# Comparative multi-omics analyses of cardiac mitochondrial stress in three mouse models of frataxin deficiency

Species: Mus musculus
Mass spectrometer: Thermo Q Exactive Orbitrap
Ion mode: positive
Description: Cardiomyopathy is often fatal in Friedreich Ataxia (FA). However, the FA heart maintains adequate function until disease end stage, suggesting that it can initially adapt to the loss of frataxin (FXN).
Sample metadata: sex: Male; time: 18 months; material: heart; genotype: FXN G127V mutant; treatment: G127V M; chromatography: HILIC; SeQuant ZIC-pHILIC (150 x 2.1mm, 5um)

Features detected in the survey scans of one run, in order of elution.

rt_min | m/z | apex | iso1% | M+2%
12.27 | 249.999 | 3.8e4 | - | -
12.27 | 467.044 | 3.5e4 | - | -
12.27 | 275.039 | 3.2e4 | - | -
12.30 | 237.996 | 9.3e4 | - | -
12.30 | 333.169 | 9.0e4 | - | -
12.30 | 260.197 | 7.1e4 | - | -
12.30 | 210.076 | 2.9e4 | - | -
12.32 | 296.098 | 8.9e4 | - | -
12.32 | 452.085 | 6.7e4 | - | -
12.32 | 279.072 | 6.2e4 | - | -
12.32 | 278.087 | 5.5e4 | - | -
12.32 | 158.165 | 4.6e4 | - | -
12.32 | 343.165 | 4.1e4 | - | -
12.32 | 194.049 | 3.9e4 | - | -
12.32 | 456.078 | 3.8e4 | - | -
12.32 | 478.061 | 3.3e4 | - | -
12.32 | 474.068 | 3.2e4 | - | -
12.32 | 256.007 | 3.2e4 | - | -
12.32 | 250.051 | 2.6e4 | - | -
12.32 | 490.108 | 2.6e4 | - | -
12.32 | 142.061 | 2.5e4 | - | -
12.32 | 637.138 | 2.4e4 | - | -
12.32 | 175.119 | 2.3e4 | - | -
12.34 | 161.129 | 5.5e4 | - | -
12.34 | 639.074 | 5.1e4 | - | -
12.34 | 185.022 | 2.8e4 | - | -
12.34 | 215.223 | 2.6e4 | - | -
12.34 | 91.058 | 2.4e4 | - | -
12.36 | 615.155 | 1.3e5 | 28 | -
12.36 | 389.132 | 1.0e5 | - | -
12.36 | 450.019 | 9.2e4 | - | -
12.36 | 819.126 | 4.3e4 | - | -
12.36 | 222.005 | 4.3e4 | - | -
12.36 | 309.166 | 3.7e4 | - | -
12.36 | 146.165 | 3.4e4 | - | -
12.36 | 128.954 | 3.1e4 | - | -
12.36 | 191.111 | 2.8e4 | - | -
12.38 | 560.091 | 2.3e5 | 20 | -
12.38 | 630.072 | 9.4e4 | - | -
12.38 | 582.073 | 8.4e4 | - | -
12.38 | 263.031 | 7.8e4 | - | -
12.38 | 262.069 | 7.0e4 | - | -
12.38 | 422.036 | 4.0e4 | - | -
12.40 | 177.087 | 1.9e5 | - | -
12.40 | 625.116 | 1.3e5 | 23 | 15
12.40 | 132.073 | 3.0e4 | - | -
12.40 | 122.078 | 2.8e4 | - | -
12.43 | 97.027 | 4.2e4 | - | -
12.43 | 114.071 | 3.9e4 | - | -
12.43 | 114.062 | 3.9e4 | - | -
12.43 | 217.166 | 3.6e4 | - | -
12.43 | 405.010 | 3.2e4 | - | -
12.43 | 104.992 | 2.5e4 | - | -
12.45 | 335.074 | 1.7e5 | - | -
12.45 | 393.018 | 1.4e5 | - | -
12.45 | 956.137 | 5.3e4 | - | -
12.45 | 589.096 | 5.3e4 | - | -
12.45 | 593.090 | 4.5e4 | - | -
12.45 | 106.086 | 3.1e4 | - | -
12.45 | 284.197 | 2.5e4 | - | -
12.45 | 112.059 | 2.4e4 | - | -
12.47 | 795.115 | 7.9e4 | 29 | -
12.47 | 205.155 | 7.4e4 | - | -
12.47 | 776.085 | 6.4e4 | - | -
12.47 | 543.051 | 4.7e4 | - | -
12.47 | 735.050 | 4.1e4 | - | -
12.47 | 77.454 | 3.8e4 | - | -
12.47 | 469.050 | 3.7e4 | - | -
12.47 | 164.082 | 3.5e4 | - | -
12.47 | 759.223 | 3.4e4 | - | -
12.47 | 741.066 | 3.2e4 | - | -
12.47 | 141.102 | 3.2e4 | - | -
12.47 | 190.049 | 3.2e4 | - | -
12.47 | 166.054 | 3.1e4 | - | -
12.47 | 684.256 | 2.5e4 | - | -
12.47 | 173.071 | 2.4e4 | - | -
12.47 | 220.118 | 2.4e4 | - | -
12.49 | 178.073 | 9.1e4 | - | -
12.49 | 484.277 | 4.9e4 | - | -
12.49 | 137.040 | 4.0e4 | - | -
12.49 | 161.092 | 3.0e4 | - | -
12.49 | 366.081 | 2.6e4 | - | -
12.51 | 560.143 | 4.0e4 | - | -
12.51 | 214.099 | 3.7e4 | - | -
12.51 | 233.042 | 3.4e4 | - | -
12.51 | 250.092 | 3.3e4 | - | -
12.51 | 212.087 | 3.2e4 | - | -
12.51 | 566.976 | 3.1e4 | - | -
12.51 | 188.092 | 3.0e4 | - | -
12.51 | 512.057 | 2.8e4 | - | -
12.51 | 407.107 | 2.6e4 | - | -
12.51 | 367.135 | 2.6e4 | - | -
12.51 | 656.139 | 2.5e4 | - | -
12.51 | 394.112 | 2.4e4 | - | -
12.53 | 490.074 | 1.7e5 | - | -
12.53 | 579.074 | 1.3e5 | 19 | -
12.53 | 233.067 | 9.6e4 | - | -
12.53 | 490.996 | 9.3e4 | - | -
12.53 | 138.043 | 9.2e4 | - | -
12.53 | 521.069 | 9.0e4 | - | -
12.53 | 387.010 | 7.6e4 | - | -
12.53 | 77.454 | 6.3e4 | - | -
12.53 | 601.057 | 5.0e4 | - | -
12.53 | 469.014 | 4.4e4 | - | -
12.53 | 346.041 | 4.4e4 | - | -
12.53 | 582.956 | 3.6e4 | - | -
12.53 | 87.262 | 3.0e4 | - | -
12.53 | 272.088 | 2.7e4 | - | -
12.53 | 452.118 | 2.4e4 | - | -
12.55 | 487.117 | 2.0e5 | 23 | -
12.55 | 168.066 | 8.3e4 | - | -
12.55 | 553.166 | 7.1e4 | - | -
12.55 | 605.137 | 6.6e4 | - | -
12.55 | 696.118 | 5.1e4 | - | -
12.55 | 248.078 | 4.7e4 | - | -
12.55 | 344.086 | 3.5e4 | - | -
12.55 | 664.953 | 2.4e4 | - | -
12.57 | 137.051 | 3.6e4 | - | -
12.57 | 119.035 | 2.6e4 | - | -
12.57 | 310.096 | 2.6e4 | - | -
12.57 | 242.079 | 2.5e4 | - | -
12.59 | 231.027 | 2.0e5 | - | -
12.59 | 191.066 | 1.7e5 | - | -
12.59 | 300.084 | 1.7e5 | - | -
12.59 | 248.053 | 1.4e5 | - | -
12.59 | 666.930 | 1.4e5 | - | -
12.59 | 213.016 | 1.1e5 | - | -
12.59 | 97.028 | 1.0e5 | - | -
12.59 | 202.108 | 9.9e4 | - | -
12.59 | 137.042 | 5.5e4 | - | -
12.59 | 586.965 | 4.1e4 | - | -
12.59 | 221.077 | 3.9e4 | - | -
12.59 | 198.168 | 3.4e4 | - | -
12.59 | 608.947 | 2.9e4 | - | -
12.59 | 123.051 | 2.4e4 | - | -
12.59 | 203.126 | 2.3e4 | - | -
12.61 | 253.008 | 2.2e5 | - | -
12.61 | 239.139 | 1.6e5 | 15 | -
12.61 | 688.912 | 5.0e4 | - | -
12.61 | 271.105 | 3.6e4 | - | -
12.61 | 247.048 | 3.2e4 | - | -
12.61 | 154.072 | 2.9e4 | - | -
12.61 | 218.077 | 2.8e4 | - | -
12.61 | 254.043 | 2.6e4 | - | -
12.63 | 144.982 | 2.7e5 | - | -
12.63 | 140.011 | 2.1e5 | - | -
12.63 | 192.033 | 1.5e5 | - | -
12.63 | 98.984 | 1.2e5 | - | -
12.63 | 146.980 | 1.2e5 | - | -
12.63 | 142.086 | 8.2e4 | - | -
12.63 | 227.100 | 5.2e4 | - | -
12.63 | 241.155 | 4.5e4 | - | -
12.63 | 230.043 | 3.7e4 | - | -
12.63 | 160.061 | 2.6e4 | - | -
12.63 | 311.964 | 2.4e4 | - | -
12.66 | 116.011 | 9.8e4 | - | -
12.66 | 196.961 | 9.5e4 | - | -
12.66 | 392.915 | 3.9e4 | - | -
12.66 | 409.941 | 3.3e4 | - | -
12.66 | 507.919 | 3.3e4 | - | -
12.66 | 161.993 | 3.2e4 | - | -
12.66 | 294.938 | 2.7e4 | - | -
12.66 | 88.039 | 2.6e4 | - | -
12.68 | 146.027 | 3.2e4 | - | -
12.68 | 123.044 | 2.8e4 | - | -
12.68 | 228.123 | 2.6e4 | - | -
12.68 | 613.160 | 2.4e4 | - | -
12.70 | 433.887 | 1.9e5 | - | -
12.70 | 373.912 | 1.5e5 | - | -
12.70 | 263.053 | 9.7e4 | - | -
12.70 | 353.921 | 6.1e4 | - | -
12.70 | 260.053 | 5.9e4 | - | -
12.70 | 400.901 | 5.2e4 | - | -
12.70 | 218.943 | 4.8e4 | - | -
12.70 | 470.144 | 2.8e4 | - | -
12.70 | 531.865 | 2.7e4 | - | -
12.70 | 155.011 | 2.6e4 | - | -
12.70 | 508.004 | 2.6e4 | - | -
12.72 | 414.885 | 2.2e5 | 14 | -
12.72 | 430.862 | 1.8e5 | - | -
12.72 | 336.894 | 1.7e5 | - | -
12.72 | 357.934 | 1.3e5 | 17 | 15
12.72 | 528.839 | 6.5e4 | - | -
12.72 | 626.816 | 2.3e4 | - | -
12.74 | 460.824 | 1.2e5 | - | -
12.74 | 414.897 | 4.3e4 | - | -
12.74 | 285.035 | 4.0e4 | - | -
12.74 | 276.108 | 3.8e4 | - | -
12.74 | 130.123 | 2.9e4 | - | -
12.74 | 145.050 | 2.4e4 | - | -
12.76 | 416.873 | 1.9e5 | - | -
12.76 | 109.029 | 9.0e4 | - | -
12.76 | 206.067 | 4.9e4 | - | -
12.76 | 120.966 | 3.9e4 | - | -
12.78 | 195.003 | 8.3e4 | - | -
12.78 | 207.006 | 4.4e4 | - | -
12.78 | 648.799 | 2.7e4 | - | -
12.78 | 332.885 | 2.5e4 | - | -
12.81 | 278.064 | 1.4e5 | - | -
12.81 | 358.876 | 8.5e4 | - | -
12.81 | 225.016 | 3.4e4 | - | -
12.81 | 313.112 | 3.4e4 | - | -
12.81 | 167.093 | 2.3e4 | - | -
12.83 | 262.140 | 1.1e5 | - | -
12.83 | 436.866 | 7.9e4 | - | -
12.83 | 130.098 | 2.9e4 | - | -
12.85 | 305.001 | 4.8e4 | - | -
12.87 | 402.978 | 4.4e4 | - | -
12.87 | 550.822 | 3.1e4 | - | -
12.89 | 631.150 | 7.4e4 | - | -
12.89 | 338.902 | 6.6e4 | - | -
12.89 | 269.117 | 4.9e4 | - | -
12.89 | 290.146 | 3.7e4 | - | -
12.89 | 276.156 | 2.8e4 | - | -
12.89 | 132.082 | 2.5e4 | - | -
12.92 | 273.037 | 8.1e4 | - | -
12.92 | 330.073 | 6.3e4 | - | -
12.92 | 370.053 | 4.3e4 | - | -
12.94 | 313.030 | 7.2e4 | - | -
12.94 | 219.006 | 5.9e4 | - | -
12.94 | 193.002 | 3.4e4 | - | -
12.94 | 436.880 | 3.0e4 | - | -
12.94 | 237.016 | 2.8e4 | - | -
12.96 | 380.858 | 6.7e4 | - | -
12.96 | 438.855 | 6.3e4 | - | -
12.96 | 182.093 | 2.8e4 | - | -
12.98 | 240.925 | 1.8e5 | - | -
13.00 | 114.063 | 3.1e4 | - | -
13.00 | 132.073 | 2.5e4 | - | -
13.03 | 221.150 | 2.8e4 | - | -
13.05 | 427.096 | 2.4e5 | 16 | 9
13.05 | 452.844 | 6.1e4 | - | -
13.05 | 458.848 | 3.9e4 | - | -
13.05 | 243.074 | 3.6e4 | - | -
13.05 | 148.004 | 3.1e4 | - | -
13.05 | 474.825 | 3.1e4 | - | -
13.07 | 262.907 | 2.3e5 | - | -
13.07 | 183.975 | 1.5e5 | - | -
13.07 | 449.077 | 6.6e4 | - | -
13.07 | 360.884 | 5.7e4 | - | -
13.07 | 275.935 | 3.3e4 | - | -
13.07 | 216.985 | 2.7e4 | - | -
13.07 | 478.836 | 2.6e4 | - | -
13.07 | 302.064 | 2.2e4 | - | -
13.09 | 316.961 | 9.1e4 | - | -
13.09 | 300.984 | 7.7e4 | - | -
13.09 | 379.916 | 5.1e4 | - | -
13.09 | 395.894 | 5.1e4 | - | -
13.09 | 382.866 | 4.9e4 | - | -
13.09 | 158.922 | 3.6e4 | - | -
13.09 | 458.862 | 3.1e4 | - | -
13.11 | 278.881 | 2.3e4 | - | -
13.14 | 127.061 | 2.9e4 | - | -
13.14 | 169.986 | 2.3e4 | - | -
13.16 | 460.837 | 5.9e4 | - | -
13.18 | 103.087 | 1.2e5 | - | -
13.18 | 151.626 | 3.4e4 | - | -
13.18 | 74.071 | 2.9e4 | - | -
13.20 | 301.152 | 1.6e5 | 11 | -
13.20 | 298.952 | 2.7e4 | - | -
13.20 | 222.113 | 2.3e4 | - | -
13.22 | 178.993 | 8.1e4 | - | -
13.22 | 296.002 | 4.2e4 | - | -
13.22 | 311.979 | 3.7e4 | - | -
13.22 | 114.063 | 3.2e4 | - | -
13.22 | 255.029 | 3.1e4 | - | -
13.22 | 374.934 | 2.9e4 | - | -
13.22 | 390.912 | 2.8e4 | - | -
13.22 | 333.961 | 2.6e4 | - | -
13.22 | 316.985 | 2.3e4 | - | -
13.22 | 214.029 | 2.3e4 | - | -
13.25 | 506.007 | 5.8e4 | - | -
13.25 | 177.102 | 4.0e4 | - | -
13.27 | 365.070 | 1.8e5 | - | -
13.29 | 152.057 | 2.1e5 | - | -
13.29 | 114.069 | 7.8e4 | - | -
13.31 | 727.124 | 2.6e4 | - | -
13.33 | 366.097 | 2.3e4 | - | -
13.35 | 584.090 | 2.8e5 | 21 | -
13.35 | 405.010 | 1.9e5 | 10 | -
13.35 | 422.036 | 1.6e5 | - | -
13.35 | 624.096 | 4.2e4 | - | -
13.35 | 366.070 | 3.4e4 | - | -
13.35 | 408.029 | 3.1e4 | - | -
13.38 | 416.374 | 6.4e4 | - | -
13.38 | 646.078 | 4.2e4 | - | -
13.38 | 173.071 | 3.8e4 | - | -
13.40 | 243.027 | 2.2e5 | - | -
13.40 | 127.039 | 1.8e5 | - | -
13.40 | 589.045 | 1.1e5 | 19 | -
13.40 | 538.084 | 5.0e4 | - | -
13.40 | 166.052 | 4.4e4 | - | -
13.40 | 284.053 | 2.5e4 | - | -
13.42 | 225.016 | 2.4e5 | - | -
13.42 | 402.978 | 1.0e5 | - | -
13.42 | 207.006 | 6.3e4 | - | -
13.42 | 140.011 | 5.5e4 | - | -
13.42 | 521.068 | 4.6e4 | - | -
13.42 | 424.960 | 3.4e4 | - | -
13.42 | 611.027 | 3.3e4 | - | -
13.42 | 260.053 | 2.8e4 | - | -
13.42 | 172.133 | 2.7e4 | - | -
13.44 | 305.001 | 1.2e5 | - | -
13.44 | 359.085 | 8.1e4 | - | -
13.44 | 543.050 | 3.5e4 | - | -
13.44 | 98.984 | 3.2e4 | - | -
13.44 | 478.960 | 2.3e4 | - | -
13.46 | 351.069 | 2.4e4 | - | -
13.53 | 369.250 | 1.9e5 | 20 | -
13.53 | 333.058 | 2.9e4 | - | -
13.53 | 420.332 | 2.7e4 | - | -
13.55 | 744.084 | 7.9e4 | 33 | -
13.55 | 294.228 | 3.5e4 | - | -
13.55 | 277.103 | 3.4e4 | - | -
13.58 | 255.098 | 2.8e5 | - | -
13.58 | 185.129 | 9.9e4 | - | -
13.58 | 218.984 | 9.9e4 | - | -
13.58 | 190.098 | 6.8e4 | - | -
13.58 | 132.082 | 2.2e4 | - | -
13.62 | 300.892 | 2.7e4 | - | -
13.62 | 180.077 | 2.3e4 | - | -
13.64 | 203.007 | 4.7e4 | - | -
13.64 | 362.063 | 4.5e4 | - | -
13.64 | 114.070 | 3.1e4 | - | -
13.69 | 256.101 | 3.5e4 | - | -
13.69 | 252.993 | 3.3e4 | - | -
13.71 | 340.081 | 1.4e5 | 12 | -
13.71 | 290.098 | 7.9e4 | - | -
13.71 | 263.088 | 6.9e4 | - | -
13.71 | 209.129 | 6.3e4 | - | -
13.71 | 288.048 | 5.4e4 | - | -
13.71 | 291.702 | 2.4e4 | - | -
13.71 | 183.077 | 2.4e4 | - | -
13.73 | 113.090 | 3.0e4 | - | -
13.73 | 189.150 | 2.6e4 | - | -
13.76 | 157.097 | 4.0e4 | - | -
13.76 | 333.169 | 3.7e4 | - | -
13.76 | 189.168 | 2.7e4 | - | -
13.78 | 163.076 | 3.4e4 | - | -
13.78 | 75.055 | 3.1e4 | - | -
13.78 | 113.035 | 2.8e4 | - | -
13.78 | 228.171 | 2.6e4 | - | -
13.78 | 757.076 | 2.5e4 | - | -
13.80 | 298.188 | 1.4e5 | 20 | -
13.80 | 657.124 | 1.2e5 | 28 | -
13.80 | 651.107 | 5.8e4 | 31 | -
13.80 | 749.084 | 5.2e4 | - | -
13.80 | 309.166 | 2.8e4 | - | -
13.80 | 190.157 | 2.7e4 | - | -
13.80 | 175.087 | 2.4e4 | - | -
13.80 | 70.570 | 2.4e4 | - | -
13.80 | 679.107 | 2.3e4 | - | -
13.82 | 307.083 | 1.6e5 | 20 | -
13.82 | 160.076 | 7.0e4 | - | -
13.82 | 205.155 | 6.9e4 | - | -
13.82 | 249.072 | 5.6e4 | - | -
13.82 | 157.170 | 4.5e4 | - | -
13.82 | 637.115 | 4.4e4 | - | -
13.82 | 733.106 | 3.2e4 | - | -
13.82 | 270.148 | 2.9e4 | - | -
13.82 | 118.065 | 2.7e4 | - | -
13.84 | 158.165 | 4.8e4 | - | -
13.84 | 404.175 | 3.2e4 | - | -
13.84 | 84.057 | 2.3e4 | - | -
13.86 | 215.223 | 3.0e4 | - | -
13.86 | 613.200 | 2.6e4 | - | -
13.86 | 150.066 | 2.4e4 | - | -
13.86 | 755.098 | 2.3e4 | - | -
13.89 | 735.094 | 3.6e4 | - | -
13.91 | 175.144 | 1.9e5 | 8 | -
13.91 | 227.223 | 2.6e4 | - | -
13.98 | 556.139 | 2.8e4 | - | -
14.04 | 114.063 | 2.3e4 | - | -
14.07 | 164.930 | 1.7e5 | - | -
14.07 | 259.961 | 7.5e4 | - | -
14.07 | 508.004 | 6.2e4 | - | -
14.07 | 238.038 | 2.8e4 | - | -
14.07 | 284.960 | 2.4e4 | - | -
14.07 | 370.053 | 2.3e4 | - | -
14.07 | 148.004 | 2.2e4 | - | -
14.11 | 305.098 | 3.4e4 | - | -
14.11 | 288.228 | 2.5e4 | - | -
14.13 | 711.048 | 2.5e4 | - | -
14.16 | 279.006 | 5.1e4 | - | -
14.16 | 262.982 | 2.7e4 | - | -
14.16 | 275.978 | 2.5e4 | - | -
14.18 | 590.090 | 3.0e4 | - | -
14.18 | 444.032 | 2.9e4 | - | -
14.20 | 689.066 | 7.2e4 | 23 | -
14.20 | 260.011 | 7.0e4 | - | -
14.20 | 297.917 | 5.7e4 | - | -
14.20 | 458.848 | 3.0e4 | - | -
14.20 | 281.943 | 2.8e4 | - | -
14.20 | 244.033 | 2.2e4 | - | -
14.22 | 247.004 | 3.4e4 | - | -
14.22 | 242.162 | 3.3e4 | - | -
14.22 | 220.926 | 2.8e4 | - | -
14.22 | 300.892 | 2.6e4 | - | -
14.25 | 213.121 | 4.1e4 | - | -
14.25 | 263.088 | 3.4e4 | - | -
